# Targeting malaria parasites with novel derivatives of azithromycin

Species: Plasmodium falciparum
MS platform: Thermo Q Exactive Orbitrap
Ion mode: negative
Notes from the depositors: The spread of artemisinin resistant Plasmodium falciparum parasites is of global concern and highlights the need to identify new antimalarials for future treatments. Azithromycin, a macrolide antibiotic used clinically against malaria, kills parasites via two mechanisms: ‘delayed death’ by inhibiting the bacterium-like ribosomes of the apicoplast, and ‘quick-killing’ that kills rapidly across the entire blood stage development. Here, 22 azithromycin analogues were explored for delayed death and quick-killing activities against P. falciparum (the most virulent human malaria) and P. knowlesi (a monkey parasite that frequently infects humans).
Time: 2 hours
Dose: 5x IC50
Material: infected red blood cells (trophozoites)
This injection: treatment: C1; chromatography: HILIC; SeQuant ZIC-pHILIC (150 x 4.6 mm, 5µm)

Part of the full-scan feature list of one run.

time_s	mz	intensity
1665	210.150	5.1e4
1665	288.172	4.9e4
1666	488.878	2.2e5
1666	451.227	2.1e5
1666	241.192	1.8e5
1666	167.058	1.5e5
1666	730.541	4.5e4
1667	550.309	1.5e5
1667	773.535	1.3e5
1667	133.066	1.2e5
1667	781.585	1.0e5
1668	513.475	2.1e5
1668	286.178	2.0e5
1668	112.986	1.8e5
1668	312.173	1.2e5
1668	513.204	1.2e5
1668	160.077	1.1e5
1668	155.083	1.0e5
1668	193.051	1.0e5
1668	597.311	6.3e4
1668	116.935	6.3e4
1668	199.145	4.4e4
1669	207.012	1.0e5
1669	125.900	4.7e4
1670	451.209	2.3e5
1670	121.030	1.5e5
1670	513.184	1.3e5
1670	517.335	6.1e4
1670	209.155	4.9e4
1670	211.134	3.4e4
1671	743.552	2.0e5
1671	138.020	1.9e5
1672	137.025	1.7e5
1672	213.161	1.5e5
1672	126.905	4.3e4
1672	229.171	2.1e5
1672	451.414	1.4e5
1672	701.489	5.0e4
1673	497.335	1.8e5
1673	145.124	1.6e5
